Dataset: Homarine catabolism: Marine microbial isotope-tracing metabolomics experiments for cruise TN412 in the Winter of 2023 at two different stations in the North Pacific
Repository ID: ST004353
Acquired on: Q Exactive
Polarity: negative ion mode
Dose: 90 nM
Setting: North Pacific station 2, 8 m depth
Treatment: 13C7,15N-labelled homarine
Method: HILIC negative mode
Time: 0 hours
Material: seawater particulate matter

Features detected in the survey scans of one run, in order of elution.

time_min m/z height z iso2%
20.11 134.071 1.7e5 - -
20.11 184.062 1.7e5 - -
20.11 104.024 1.5e5 - -
20.11 216.089 1.5e5 - -
20.11 201.078 1.5e5 - -
20.11 176.046 1.5e5 - -
20.11 161.083 1.4e5 - -
20.11 160.062 1.4e5 - -
20.11 200.094 1.3e5 - -
20.11 147.030 1.3e5 - -
20.11 191.093 1.3e5 - -
20.11 205.073 1.3e5 - -
20.11 178.062 1.3e5 - -
20.11 115.029 1.2e5 - -
20.11 174.067 1.2e5 - -
20.11 164.082 1.2e5 - -
20.11 159.030 1.2e5 - -
20.11 135.067 1.0e5 - -
20.11 176.057 9.4e4 - -
20.11 169.051 9.2e4 - -
20.11 66.017 8.2e4 - -
20.11 96.019 7.7e4 - -
20.11 164.065 7.3e4 - -
20.11 207.088 7.0e4 - -
20.11 246.100 6.7e4 - -
20.11 243.100 6.7e4 - -
20.11 255.100 6.6e4 - -
20.11 199.073 6.6e4 - -
20.11 240.089 6.6e4 - -
20.11 218.068 6.5e4 - -
20.11 215.094 6.4e4 - -
20.11 96.044 6.2e4 - -
20.11 69.016 6.0e4 - -
20.11 71.013 5.7e4 - -
20.11 218.105 5.6e4 - -
20.11 93.019 5.0e4 - -
20.11 127.014 5.0e4 - -
20.11 257.116 4.9e4 - -
20.11 64.005 4.9e4 - -
20.11 206.068 4.7e4 - -
20.11 253.085 4.4e4 - -
20.11 141.020 4.4e4 - -
20.11 134.054 4.4e4 - -
20.11 102.055 4.2e4 - -
20.11 180.041 4.2e4 - -
20.11 215.068 3.9e4 - -
20.11 186.042 3.9e4 - -
20.12 73.016 1.7e5 - -
20.12 176.082 8.0e4 - -
20.12 141.030 7.3e4 - -
20.12 226.073 6.2e4 - -
20.12 155.045 6.0e4 - -
20.12 153.030 5.8e4 - -
20.12 139.062 4.6e4 - -
20.12 258.944 4.0e4 - -
20.14 164.057 5.8e4 - -
20.14 80.000 5.2e4 - -
20.14 151.070 4.5e4 - -
20.15 213.074 9.6e4 - -
20.17 141.066 6.8e4 - -
20.18 180.958 4.1e4 - -
20.20 263.912 5.4e4 - -
20.20 158.054 4.1e4 - -
20.21 177.041 7.5e4 - -
20.23 61.001 2.8e5 - -
20.23 203.093 8.2e4 - -
20.23 61.004 6.8e4 - -
20.23 185.046 6.1e4 - -
20.23 213.089 5.9e4 - -
20.25 61.027 5.7e4 - -
20.25 132.039 5.2e4 - -
20.25 237.089 4.9e4 - -
20.25 176.065 4.4e4 - -
20.26 187.073 4.0e4 - -
20.28 232.084 7.5e4 - -
20.31 91.021 1.5e5 - -
20.32 61.027 6.7e4 - -
20.34 61.017 2.2e5 - -
20.34 210.059 1.1e5 - -
20.35 170.047 5.6e4 - -
20.35 119.048 5.4e4 - -
20.35 68.024 4.1e4 - -
20.37 210.078 9.0e4 - -
20.39 139.062 4.7e4 - -
20.39 110.037 4.2e4 - -
20.40 214.081 9.9e4 - -
20.42 76.987 4.0e5 - -
20.42 87.044 2.1e5 - -
20.42 109.003 5.7e4 - -
20.42 102.019 5.6e4 - -
20.42 61.009 4.5e4 - -
20.43 160.070 4.0e4 - -
20.46 135.982 4.1e4 - -
20.46 174.974 4.1e4 - -
20.48 219.088 4.9e4 - -
20.49 112.998 5.6e4 - -
20.49 178.073 5.1e4 - -
20.49 188.954 4.4e4 - -
20.52 61.001 2.8e5 - -
20.52 101.060 1.3e5 - -
20.52 156.056 1.1e5 - -
20.52 155.035 8.4e4 - -
20.52 240.089 5.5e4 - -
20.52 215.094 5.4e4 - -
20.52 88.003 5.2e4 - -
20.52 186.067 4.5e4 - -
20.52 66.017 4.4e4 - -
20.52 61.037 4.3e4 - -
20.52 149.082 4.3e4 - -
20.52 238.892 4.0e4 - -
20.54 180.957 4.4e4 - -
20.56 214.081 1.0e5 - -
20.56 121.028 9.6e4 - -
20.56 68.024 4.7e4 - -
20.57 117.020 9.4e4 - -
20.57 182.047 4.6e4 - -
20.57 119.043 4.4e4 - -
20.59 214.933 4.5e4 - -
20.62 61.017 4.2e5 - -
20.62 211.912 5.4e4 - -
20.62 112.003 3.9e4 - -
20.63 151.070 4.5e4 - -
20.66 109.003 4.4e4 - -
20.66 168.077 4.4e4 - -
20.66 119.048 4.2e4 - -
20.66 122.054 4.1e4 - -
20.66 126.019 4.0e4 - -
20.68 263.912 6.2e4 - -
20.68 98.966 4.4e4 - -
20.69 198.956 6.0e4 - -
20.69 163.051 4.6e4 - -
20.69 218.105 4.0e4 - -
20.71 187.073 4.0e4 - -
20.71 215.068 3.9e4 - -
20.73 195.947 4.6e4 - -
20.73 134.960 4.3e4 - -
20.73 249.970 4.2e4 - -
20.74 174.078 9.4e4 - -
20.74 152.082 4.5e4 - -
20.76 117.020 1.1e5 - -
20.76 199.062 8.4e4 - -
20.76 96.032 4.6e4 - -
20.76 100.998 4.5e4 - -
20.76 61.037 4.1e4 - -
20.77 92.049 1.1e5 - -
20.77 208.950 8.0e4 - -
20.79 61.001 4.1e5 - -
20.79 78.918 5.1e4 - -
20.80 179.941 4.1e4 - -
20.82 129.045 4.5e4 - -
20.82 144.020 4.2e4 - -
20.93 219.088 5.2e4 - -
20.93 246.100 4.5e4 - -
20.93 241.084 4.5e4 - -
20.93 69.016 4.1e4 - -
20.93 189.041 3.9e4 - -
20.96 61.001 2.7e5 - -
20.96 61.009 5.2e4 - -
20.96 109.003 5.2e4 - -
20.97 134.071 1.6e5 - -
21.00 164.057 4.8e4 - -
21.02 61.004 7.2e4 - -
21.05 61.027 6.4e4 - -
21.07 61.017 3.8e5 - -
21.14 132.039 5.2e4 - -
21.14 241.084 5.2e4 - -
21.14 176.065 4.3e4 - -
21.16 146.046 5.1e4 - -
21.16 108.032 4.5e4 - -
21.16 126.019 4.3e4 - -
21.16 98.966 4.0e4 - -
21.16 237.089 3.9e4 - -
21.17 210.078 7.5e4 - -
21.17 148.062 7.3e4 - -
21.17 112.003 4.3e4 - -
21.19 219.088 5.8e4 - -
21.19 103.029 5.3e4 - -
21.19 119.048 4.8e4 - -
21.21 137.054 9.3e4 - -
21.21 220.084 5.5e4 - -
21.21 181.073 4.8e4 - -
21.24 199.073 6.5e4 - -
21.28 261.913 5.4e4 - -
21.28 153.066 4.0e4 - -
21.28 180.041 4.0e4 - -
21.28 180.957 4.0e4 - -
21.31 66.017 4.5e4 - -
21.31 108.032 4.1e4 - -
21.33 210.059 9.7e4 - -
21.33 165.041 7.0e4 - -
21.33 192.077 5.7e4 - -
21.33 229.084 5.2e4 - -
21.33 164.057 4.8e4 - -
21.33 240.089 4.5e4 - -
21.33 96.032 4.4e4 - -
21.33 215.094 4.2e4 - -
21.35 146.035 2.3e5 - -
21.35 108.056 1.8e5 - -
21.35 133.059 1.3e5 - -
21.35 154.061 1.2e5 - -
21.35 159.030 8.5e4 - -
21.35 180.077 8.2e4 - -
21.35 127.014 7.3e4 - -
21.35 217.073 6.3e4 - -
21.35 190.062 5.9e4 - -
21.35 187.073 5.6e4 - -
21.35 156.041 5.5e4 - -
21.35 123.067 5.4e4 - -
21.35 226.073 5.4e4 - -
21.35 64.018 5.4e4 - -
21.35 167.057 5.4e4 - -
21.35 80.024 5.2e4 - -
21.35 124.039 4.9e4 - -
21.35 206.068 4.9e4 - -
21.35 151.070 4.8e4 - -
21.35 246.100 4.6e4 - -
21.35 137.071 4.6e4 - -
21.35 102.055 4.3e4 - -
21.35 242.105 4.1e4 - -
21.36 132.019 9.4e4 - -
21.36 172.051 7.9e4 - -
21.36 96.019 6.1e4 - -
21.36 136.014 5.2e4 - -
21.38 96.056 1.9e5 - -
21.38 117.020 1.4e5 - -
21.38 149.054 1.0e5 - -
21.38 108.044 6.9e4 - -
21.38 93.020 5.8e4 - -
21.38 144.019 5.8e4 - -
21.38 64.005 5.7e4 - -
21.38 146.046 5.6e4 - -
21.38 160.070 4.7e4 - -
21.39 232.084 7.0e4 - -
21.39 166.952 4.1e4 - -
21.41 61.027 6.1e4 - -
21.45 164.939 4.0e4 - -
21.47 61.001 2.0e5 - -
21.47 114.019 1.7e5 - -
21.47 124.014 5.8e4 - -
21.47 131.043 5.3e4 - -
21.47 96.032 4.5e4 - -
21.47 139.062 4.2e4 - -
21.48 123.030 6.7e4 - -
21.48 69.016 5.3e4 - -
21.48 158.055 3.9e4 - -
21.50 226.073 4.3e4 - -
21.50 190.081 4.0e4 - -
21.52 76.987 4.3e5 - -
21.53 263.912 4.2e4 - -
21.55 130.040 4.2e5 - -
21.55 119.024 2.3e5 - -
21.55 147.030 1.1e5 - -
21.55 220.945 4.6e4 - -
21.55 83.032 4.4e4 - -
21.56 93.019 4.3e4 - -
21.58 61.017 2.7e5 - -
21.58 117.928 4.1e4 - -
21.59 112.998 4.0e4 - -
21.61 61.036 7.3e4 - -
21.61 66.017 5.1e4 - -
21.67 166.952 5.3e4 - -
21.67 124.059 4.7e4 - -
21.69 189.041 4.0e4 - -
21.70 263.912 4.7e4 - -
21.70 212.017 4.2e4 - -
21.70 164.939 4.0e4 - -
21.73 215.010 4.0e4 - -
21.76 261.913 4.0e4 - -
21.78 61.001 2.4e5 - -
21.78 211.912 4.9e4 - -
21.79 61.017 4.2e5 - -
21.81 264.911 4.7e4 - -
21.81 108.032 4.2e4 - -
21.84 76.987 4.2e5 - -
21.84 112.051 5.3e4 - -
21.89 99.055 6.7e4 - -
21.89 167.057 6.0e4 - -
21.89 61.027 6.0e4 - -
21.89 168.077 5.4e4 - -
21.89 181.073 4.1e4 - -
21.92 214.081 1.1e5 - -
21.92 198.956 5.5e4 - -
21.95 168.041 6.3e4 - -
21.97 98.966 5.0e4 - -
21.98 156.041 5.7e4 - -
21.98 178.073 4.5e4 - -
21.98 78.918 4.2e4 - -
22.00 192.077 5.3e4 - -
22.00 244.084 4.5e4 - -
22.01 117.020 1.3e5 - -
22.01 213.074 1.0e5 - -
22.01 146.046 5.7e4 - -
22.01 148.062 5.5e4 - -
22.01 66.017 4.7e4 - -
22.01 112.003 4.3e4 - -
22.01 180.041 4.2e4 - -
22.01 226.073 4.1e4 - -
22.03 242.105 4.5e4 - -
22.04 207.088 4.1e4 - -
22.06 124.014 5.3e4 - -
22.07 261.913 4.9e4 - -
22.09 61.115 1.7e5 - -
22.09 61.036 8.6e4 - -
22.09 283.265 4.6e4 - -
22.12 241.923 4.3e4 - -
22.14 61.027 6.5e4 - -
22.15 214.933 4.5e4 - -
22.18 188.954 4.7e4 - -
22.20 151.070 4.9e4 - -
22.20 156.041 4.1e4 - -
22.20 126.019 4.0e4 - -
22.20 98.966 4.0e4 - -
22.21 146.046 5.1e4 - -
22.21 179.941 4.6e4 - -
22.21 188.094 4.0e4 - -
22.23 61.017 2.5e5 - -
22.23 69.016 5.1e4 - -
22.25 146.071 1.5e5 - -
22.25 232.084 6.3e4 - -
22.25 124.014 6.0e4 - -
22.25 185.046 5.2e4 - -
22.25 93.028 5.2e4 - -
22.25 103.029 4.8e4 - -
22.25 129.045 4.4e4 - -
22.25 106.016 4.1e4 - -
22.26 121.059 4.9e4 - -
22.26 254.913 4.6e4 - -
22.29 121.028 9.2e4 - -
22.31 61.005 5.8e4 - -
22.31 119.043 4.9e4 - -
22.31 117.928 4.5e4 - -
22.32 117.020 1.1e5 - -
22.35 137.940 2.2e5 - -
22.35 112.984 4.8e4 - -
22.35 228.933 4.5e4 - -
22.37 139.937 4.1e4 - -
22.38 61.004 6.7e4 - -
22.42 215.010 5.1e4 - -
22.45 184.937 1.2e5 - -
22.45 164.939 4.0e4 - -
22.46 220.945 4.3e4 - -
22.48 83.032 5.4e4 - -
22.48 123.067 3.9e4 - -
22.49 61.017 3.8e5 - -
22.51 230.105 5.5e4 - -
22.54 109.941 1.2e5 - -
22.54 111.936 5.2e4 - -
22.54 186.933 4.9e4 - -
22.54 229.084 4.6e4 - -
22.54 211.074 4.4e4 - -
22.54 244.084 4.2e4 - -
22.56 66.017 4.8e4 - -
22.56 181.073 4.7e4 - -
22.57 102.055 4.7e4 - -
22.59 170.056 4.2e4 - -
22.60 112.985 5.0e4 - -
22.63 102.019 4.2e4 - -
22.63 139.062 4.0e4 - -
22.65 118.040 4.3e5 - -
22.65 117.020 1.2e5 - -
22.65 174.078 8.3e4 - -
22.65 196.062 7.0e4 - -
22.65 118.004 5.5e4 - -
22.65 109.003 5.1e4 - -
22.65 152.082 4.1e4 - -
22.65 167.046 4.1e4 - -
22.66 164.082 8.3e4 - -
22.66 232.084 8.1e4 - -
22.66 219.088 6.5e4 - -
22.66 137.071 5.8e4 - -
22.66 189.041 4.3e4 - -
22.66 125.071 4.2e4 - -
22.66 215.094 4.1e4 - -
22.66 80.024 3.9e4 - -
22.68 272.924 6.8e4 - -
22.68 157.011 5.1e4 - -
22.68 103.029 4.3e4 - -
22.69 214.081 9.3e4 - -
22.69 149.082 4.5e4 - -
22.69 135.982 4.3e4 - -
22.74 230.068 3.9e4 - -
22.76 271.901 4.9e4 - -
22.77 100.985 1.7e5 - -
22.77 112.985 4.5e4 - -
22.77 180.957 4.5e4 - -
22.77 96.032 4.5e4 - -
22.79 153.066 4.0e4 - -
22.80 99.055 5.3e4 - -
22.80 96.044 4.9e4 - -
22.80 246.100 4.7e4 - -
22.80 215.010 4.4e4 - -
22.82 242.105 4.8e4 - -
22.83 61.001 2.7e5 - -
22.83 192.077 5.0e4 - -
22.83 241.084 4.3e4 - -
22.85 102.019 4.0e4 - -
22.87 137.046 1.1e5 - -
22.87 211.912 4.4e4 - -
22.91 98.966 4.9e4 - -
23.00 215.057 4.8e4 - -
